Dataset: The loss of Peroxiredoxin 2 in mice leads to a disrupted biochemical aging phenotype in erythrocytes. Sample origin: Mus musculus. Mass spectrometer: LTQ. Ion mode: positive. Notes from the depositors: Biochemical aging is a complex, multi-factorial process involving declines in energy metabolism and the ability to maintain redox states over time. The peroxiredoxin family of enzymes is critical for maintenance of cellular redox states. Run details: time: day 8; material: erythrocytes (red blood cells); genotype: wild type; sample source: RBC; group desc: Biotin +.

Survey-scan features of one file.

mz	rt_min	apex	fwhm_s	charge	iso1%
735.2	4.83	5.1e5	2	1	50
743.9	4.83	4.9e5	2	-	-
623.8	4.83	4.4e5	2	1	42
612.7	4.83	1.9e5	2	-	-
727.7	4.83	1.8e5	2	-	-
620.1	4.83	1.7e5	3	-	-
914.1	4.83	1.3e5	1	-	-
742.4	4.83	1.1e5	2	-	-
619.0	4.83	8.8e4	2	-	-
733.2	4.83	8.4e4	2	-	-
925.5	4.83	7.8e4	2	-	-
607.0	4.83	7.4e4	2	-	-
721.5	4.83	6.9e4	2	-	-
630.4	4.84	8.6e5	2	1	37
637.7	4.84	6.7e5	2	1	49
761.5	4.84	4.4e5	2	-	-
752.6	4.84	4.2e5	2	-	-
753.7	4.84	3.9e5	2	1	35
770.3	4.84	3.4e5	2	1	67
555.6	4.84	2.7e5	1	-	-
627.7	4.84	2.3e5	2	1	50
745.7	4.84	1.9e5	3	-	-
758.0	4.84	1.7e5	2	-	-
740.7	4.84	9.5e4	4	-	-
751.3	4.84	8.3e4	2	-	-
937.4	4.84	8.2e4	2	-	-
228.2	4.84	7.2e4	2	-	-
645.0	4.84	5.3e5	2	1	61
659.7	4.84	4.5e5	2	-	-
652.3	4.84	4.4e5	2	-	-
779.2	4.84	3.3e5	2	1	45
646.7	4.84	3.0e5	2	-	-
638.3	4.84	2.7e5	4	1	60
642.2	4.84	2.5e5	2	-	-
649.5	4.84	2.1e5	1	-	-
772.0	4.84	2.1e5	2	1	26
561.7	4.84	1.7e5	2	-	-
568.0	4.84	1.5e5	2	-	-
549.0	4.84	1.2e5	2	-	-
643.5	4.84	1.0e5	3	-	-
550.5	4.84	9.6e4	2	-	-
549.9	4.84	8.5e4	2	-	-
958.3	4.84	7.7e4	2	-	-
636.2	4.84	7.0e4	3	-	-
660.4	4.85	3.8e5	2	1	61
667.0	4.85	3.4e5	3	-	-
787.9	4.85	2.3e5	2	1	48
574.9	4.85	2.2e5	2	-	-
654.0	4.85	2.1e5	2	-	-
664.1	4.85	1.9e5	1	1	57
568.8	4.85	1.8e5	2	-	-
781.1	4.85	1.7e5	2	1	39
581.4	4.85	1.4e5	2	1	58
563.4	4.85	1.2e5	2	-	-
657.6	4.85	1.0e5	3	-	-
674.4	4.86	3.9e5	2	-	-
675.3	4.86	3.0e5	2	-	-
681.7	4.86	2.6e5	1	-	-
682.5	4.86	2.5e5	2	-	-
580.7	4.86	2.3e5	2	-	-
805.6	4.86	2.2e5	2	-	-
797.8	4.86	1.9e5	2	-	-
668.6	4.86	1.7e5	3	1	40
814.3	4.86	1.5e5	2	-	-
574.2	4.86	1.3e5	2	-	-
832.3	4.86	1.2e5	2	1	67
680.3	4.86	1.1e5	1	-	-
578.4	4.86	9.6e4	2	1	38
599.3	4.86	9.3e4	3	-	-
673.1	4.86	9.1e4	1	-	-
572.2	4.86	8.7e4	2	-	-
807.6	4.86	8.6e4	2	1	34
672.2	4.86	8.3e4	3	-	-
591.1	4.86	7.7e4	2	-	-
689.0	4.86	2.6e5	2	-	-
696.3	4.86	2.5e5	2	-	-
600.3	4.86	2.1e5	2	-	-
587.3	4.86	1.8e5	2	-	-
594.1	4.86	1.8e5	2	1	35
593.3	4.86	1.8e5	2	-	-
605.8	4.86	1.5e5	2	1	31
703.8	4.86	1.5e5	2	-	-
823.2	4.86	1.4e5	2	-	-
290.3	4.86	9.6e4	2	-	-
840.7	4.86	7.9e4	1	-	-
618.4	4.87	2.2e5	2	-	-
612.1	4.87	2.1e5	2	1	50
711.0	4.87	1.5e5	2	-	-
711.9	4.87	1.3e5	2	1	69
625.3	4.87	1.3e5	1	-	-
624.5	4.87	1.1e5	2	-	-
734.0	4.87	8.5e4	3	-	-
637.2	4.88	7.9e4	2	-	-
619.1	4.88	7.8e4	2	1	19
748.0	4.88	7.7e4	2	-	-
186.2	4.88	4.5e5	2	1	17
185.1	4.89	7.4e4	18	-	-
404.0	4.91	8.1e4	2	-	-
225.2	4.92	1.6e5	2	1	22
218.1	4.92	7.7e4	3	-	-
344.2	4.93	1.3e5	2	-	-
288.2	4.93	9.5e4	2	1	30
304.3	4.93	7.7e4	2	-	-
498.2	4.93	7.9e4	2	1	34
542.2	4.94	9.1e4	3	1	35
586.3	4.94	7.2e4	2	1	24
377.2	4.95	8.0e4	2	1	30
418.2	4.95	7.2e4	2	-	-
347.0	4.96	1.6e5	2	-	-
346.1	4.96	1.4e5	2	-	-
348.0	4.96	7.1e4	2	1	32
248.0	5.03	2.8e5	2	1	18
231.1	5.03	1.0e5	2	-	-
332.3	5.03	9.5e4	2	-	-
253.2	5.03	7.1e4	2	-	-
292.1	5.04	3.6e5	2	1	19
297.2	5.04	1.9e5	2	1	18
263.9	5.06	2.6e5	2	1	21
300.2	5.06	2.1e5	2	1	26
269.2	5.06	1.9e5	2	1	18
232.1	5.07	3.3e5	2	1	16
215.1	5.07	1.3e5	2	-	-
302.3	5.08	3.7e5	1	1	19
286.0	5.08	1.4e5	2	-	-
254.1	5.08	1.2e5	2	-	-
291.2	5.08	9.4e4	2	-	-
424.3	5.08	8.8e4	2	1	32
432.0	5.10	3.5e6	2	1	28
437.2	5.10	6.4e5	2	1	31
431.3	5.10	4.6e5	2	-	-
474.0	5.10	2.6e5	1	1	30
850.8	5.10	1.7e5	2	1	58
446.1	5.10	1.5e5	2	1	26
846.7	5.10	1.1e5	4	-	-
234.0	5.10	1.1e5	4	-	-
401.4	5.11	2.3e5	2	-	-
239.2	5.11	8.2e4	4	-	-
217.1	5.11	8.0e4	6	-	-
400.3	5.11	3.5e5	2	-	-
422.3	5.11	9.2e4	2	-	-
330.1	5.11	7.3e4	7	-	-
415.9	5.12	3.1e5	2	-	-
426.4	5.12	2.9e5	2	1	34
423.2	5.12	9.0e4	2	-	-
421.2	5.12	7.5e4	2	-	-
420.1	5.13	1.0e5	5	-	-
261.3	5.13	2.1e5	2	-	-
430.3	5.13	8.1e4	2	-	-
262.0	5.14	3.6e6	2	1	12
245.0	5.14	1.2e6	1	-	-
267.2	5.14	7.4e5	2	1	18
510.8	5.14	2.3e5	2	1	33
216.1	5.14	9.7e4	3	-	-
362.1	5.15	1.4e5	2	1	31
244.2	5.15	8.3e4	3	-	-
428.4	5.15	3.3e5	1	1	27
387.2	5.15	8.6e4	2	-	-
277.9	5.16	4.0e6	2	1	17
283.2	5.16	1.5e6	2	1	19
277.1	5.16	7.0e5	2	-	-
228.4	5.16	4.7e5	2	-	-
542.6	5.16	2.2e5	2	1	12
260.1	5.16	1.1e5	2	-	-
435.3	5.16	9.5e4	2	1	36
537.1	5.16	7.4e4	1	-	-
246.0	5.17	5.4e6	2	1	14
229.1	5.17	1.5e6	2	1	17
251.2	5.17	4.0e5	2	1	15
762.3	5.17	2.5e5	1	1	43
336.2	5.18	1.0e5	1	-	-
354.2	5.19	1.5e7	2	1	18
359.3	5.19	4.4e6	2	1	20
336.9	5.19	6.3e5	2	1	15
384.2	5.19	2.7e5	3	1	26
389.3	5.19	1.7e5	2	-	-
732.3	5.19	1.2e5	2	-	-
668.2	5.19	1.1e5	3	-	-
324.3	5.20	2.9e7	2	1	21
647.1	5.20	3.1e6	2	1	39
346.3	5.20	3.0e6	2	1	24
669.3	5.20	1.5e6	2	-	-
668.4	5.20	4.9e5	2	-	-
646.2	5.20	4.3e5	2	-	-
345.4	5.20	3.5e5	2	-	-
376.3	5.20	1.6e5	2	-	-
340.4	5.20	1.6e5	2	-	-
375.3	5.20	1.3e5	2	-	-
340.9	5.20	9.6e4	2	-	-
382.3	5.20	9.2e4	4	-	-
489.4	5.20	7.9e4	2	1	20
323.4	5.21	2.5e6	2	-	-
322.5	5.21	2.8e5	2	-	-
671.3	5.21	2.1e5	1	1	12
377.3	5.21	1.9e5	2	-	-
383.1	5.21	1.9e5	2	-	-
321.4	5.21	1.1e5	2	-	-
378.2	5.21	8.7e4	2	-	-
417.3	5.21	8.1e4	23	-	-
746.3	5.21	9.2e5	2	1	40
777.9	5.22	1.6e5	3	-	-
276.0	5.22	1.0e5	2	-	-
320.2	5.22	7.2e4	3	-	-
426.2	5.23	9.0e4	2	1	44
367.3	5.24	1.7e5	2	-	-
362.0	5.24	1.2e5	2	-	-
792.3	5.24	9.2e4	11	-	-
260.0	5.24	4.0e5	1	1	18
243.1	5.24	1.7e5	1	-	-
297.2	5.24	1.4e5	2	1	25
292.0	5.24	1.3e5	2	1	32
258.1	5.24	8.9e4	1	-	-
358.2	5.24	6.9e4	3	-	-
660.3	5.24	6.9e4	1	1	35
368.3	5.24	6.8e4	7	-	-
259.3	5.25	7.7e4	4	-	-
365.2	5.25	7.5e4	1	-	-
774.3	5.26	1.2e5	2	-	-
423.1	5.26	7.9e4	5	-	-
272.1	5.27	8.5e4	3	-	-
433.5	5.27	7.0e4	7	-	-
329.9	5.28	9.3e5	2	1	24
322.4	5.28	3.1e5	2	-	-
313.0	5.28	2.5e5	2	1	19
747.5	5.28	2.0e5	2	-	-
335.2	5.28	1.8e5	2	-	-
752.5	5.28	1.7e5	1	1	56
371.9	5.28	1.7e5	2	1	23
329.2	5.28	1.5e5	2	-	-
436.8	5.28	1.2e5	4	1	34
746.4	5.28	1.0e5	2	-	-
336.2	5.28	7.1e4	2	-	-
477.9	5.29	2.1e5	5	1	38
419.1	5.29	1.3e6	5	1	26
859.0	5.29	4.9e5	4	1	57
853.3	5.29	2.2e5	3	1	86
434.6	5.29	2.0e5	5	-	-
852.7	5.29	1.3e5	4	-	-
290.1	5.29	1.2e5	2	-	-
295.4	5.29	9.8e4	2	-	-
227.2	5.29	6.9e4	3	-	-
279.0	5.30	9.8e5	1	1	17
435.7	5.30	4.4e5	4	-	-
441.3	5.30	3.7e5	6	1	32
301.2	5.30	1.6e5	2	-	-
418.5	5.30	1.6e5	4	-	-
434.0	5.30	1.5e5	2	-	-
338.0	5.30	1.5e5	1	1	30
718.9	5.30	1.2e5	3	-	-
713.3	5.30	1.0e5	2	-	-
835.0	5.30	9.6e4	4	1	42
853.9	5.30	2.1e5	3	-	-
450.0	5.30	1.0e5	5	-	-
858.3	5.30	8.8e4	4	-	-
718.6	5.30	7.2e4	3	-	-
274.1	5.31	6.3e5	2	1	19
257.2	5.31	2.6e5	2	-	-
311.3	5.31	2.0e5	2	1	23
305.8	5.31	2.0e5	1	-	-
399.2	5.31	1.9e5	2	-	-
728.5	5.31	1.2e5	2	1	29
386.2	5.32	1.2e5	3	-	-
273.3	5.32	1.1e5	4	-	-
200.3	5.32	8.0e4	3	-	-
387.2	5.32	6.8e4	4	-	-
394.4	5.32	9.8e4	7	-	-
376.1	5.35	1.8e5	2	-	-
381.2	5.35	1.0e5	4	-	-
292.1	5.35	8.1e4	3	-	-
400.1	5.35	5.5e5	2	1	42
405.3	5.35	1.5e5	2	-	-
756.4	5.35	1.3e5	5	1	56
445.3	5.35	7.2e4	13	-	-
406.3	5.35	7.0e4	2	-	-
290.1	5.36	1.8e5	3	-	-
440.2	5.36	7.2e4	7	-	-
403.2	5.36	7.2e4	2	-	-
396.2	5.36	8.5e5	3	1	33
550.7	5.37	2.5e5	2	1	51
380.1	5.37	1.8e5	2	-	-
288.1	5.37	1.2e5	2	-	-
344.1	5.37	1.1e5	3	-	-
382.2	5.37	8.7e4	6	-	-
304.1	5.38	2.4e5	2	1	24
302.1	5.38	9.6e4	2	-	-
385.3	5.38	8.7e4	3	-	-
379.4	5.38	7.1e4	3	-	-
520.2	5.38	4.9e5	2	1	33
768.4	5.38	1.4e5	9	1	57
782.4	5.39	4.6e5	5	1	42
201.0	5.39	7.2e4	19	-	-
300.1	5.39	7.2e4	8	-	-
804.5	5.40	1.9e5	6	1	53
214.3	5.40	1.8e5	1	1	23
414.2	5.40	9.4e4	3	-	-
348.1	5.40	7.9e4	2	-	-
430.4	5.41	7.9e4	8	-	-
472.1	5.42	5.0e5	2	1	38
380.2	5.42	1.7e5	2	-	-
102.2	5.42	3.4e5	21	-	-
400.2	5.42	1.4e5	3	-	-
526.1	5.43	1.1e6	2	1	30
548.2	5.43	1.8e5	4	1	42
720.4	5.43	9.1e4	7	-	-
328.2	5.43	7.5e4	6	-	-
568.4	5.43	7.2e4	2	1	42
470.2	5.44	2.1e5	2	1	37
544.3	5.44	2.0e5	2	1	34
525.4	5.44	1.6e5	3	-	-
444.1	5.44	1.2e5	3	-	-
302.1	5.44	1.2e5	2	-	-
438.3	5.44	1.0e5	2	-	-
469.4	5.44	1.0e5	2	-	-
502.1	5.44	1.6e6	2	1	29
524.2	5.44	2.5e5	2	-	-
450.1	5.44	9.5e4	4	1	47
456.2	5.44	9.2e4	2	-	-
460.2	5.44	9.0e4	2	1	45
520.2	5.45	4.0e5	2	1	28
478.1	5.45	2.1e5	2	1	29
318.1	5.45	1.7e5	3	-	-
542.3	5.45	1.2e5	2	1	51
426.1	5.46	4.2e5	3	-	-
427.2	5.46	2.1e5	3	-	-
431.3	5.46	1.1e5	4	-	-
468.1	5.46	9.5e4	5	-	-
486.1	5.46	7.9e4	2	-	-
414.2	5.46	9.4e5	2	1	24
752.3	5.46	1.3e5	8	-	-
678.3	5.46	1.1e5	2	-	-
365.3	5.46	8.8e4	3	-	-
411.2	5.46	8.0e4	9	-	-
766.5	5.46	6.9e4	3	-	-
458.2	5.47	5.2e5	2	1	36
382.2	5.47	2.3e5	2	-	-
528.1	5.47	2.1e5	2	1	28
463.3	5.47	2.1e5	2	1	39
590.3	5.47	1.8e5	2	1	47
546.3	5.47	1.8e5	2	1	47
634.4	5.47	1.4e5	3	-	-
635.4	5.47	1.0e5	3	1	47
507.4	5.47	9.5e4	2	1	33
530.2	5.47	9.1e4	2	-	-
366.0	5.48	2.9e5	3	-	-
370.2	5.48	1.6e5	2	1	38
326.1	5.48	8.4e4	3	-	-
307.0	5.48	1.6e6	2	1	21
470.1	5.48	6.4e5	2	1	26
323.5	5.48	4.0e5	2	-	-
365.8	5.48	3.7e5	2	-	-
329.2	5.48	3.6e5	3	-	-
475.3	5.48	1.2e5	2	-	-
322.3	5.48	7.5e4	2	-	-
391.1	5.49	1.5e5	17	-	-
413.5	5.50	1.7e5	4	-	-
828.5	5.50	1.5e5	3	-	-
850.4	5.50	8.2e4	2	1	63
830.6	5.50	7.7e4	2	1	61
412.2	5.50	7.4e4	20	-	-
302.1	5.50	9.6e4	2	-	-
303.2	5.50	9.0e4	2	-	-
744.4	5.50	8.3e4	4	1	59
320.1	5.50	6.9e4	2	-	-
433.4	5.51	1.6e5	3	-	-
434.4	5.51	8.1e4	4	-	-
428.1	5.52	7.9e5	2	1	31
496.3	5.52	3.8e5	2	1	28
420.2	5.52	2.4e5	2	1	30
425.5	5.52	1.9e5	2	-	-
454.1	5.52	1.8e5	2	1	29
679.4	5.52	1.5e5	4	-	-
472.2	5.52	7.8e4	3	-	-
663.4	5.52	4.9e5	4	1	39
722.2	5.52	2.3e5	3	1	51
362.1	5.53	4.3e5	3	1	26
367.3	5.53	1.2e5	3	1	35
427.5	5.53	1.2e5	2	-	-
746.5	5.53	1.1e5	6	1	59
345.1	5.53	1.1e5	3	-	-
794.4	5.53	7.9e4	7	1	70
101.2	5.53	7.3e4	45	-	-
680.1	5.54	5.6e5	5	1	52
522.3	5.54	1.6e5	2	1	30
662.7	5.54	1.1e5	5	-	-
530.2	5.54	6.1e5	2	1	33
480.2	5.54	4.4e5	2	1	26
768.5	5.54	3.2e5	2	1	63
816.5	5.54	2.2e5	2	1	40
685.5	5.54	1.5e5	4	1	47
332.1	5.54	1.4e5	2	1	33
356.2	5.54	1.3e5	3	1	29
832.5	5.54	1.3e5	2	1	61
824.3	5.54	1.2e5	1	1	43
552.3	5.54	1.1e5	2	-	-
766.5	5.54	1.0e5	2	1	70
834.5	5.54	9.9e4	4	1	84
756.5	5.55	2.6e6	2	1	41
464.1	5.55	3.9e5	2	1	27
828.4	5.55	3.9e5	2	1	49
518.3	5.55	2.9e5	2	1	26
856.5	5.55	1.8e5	2	1	39
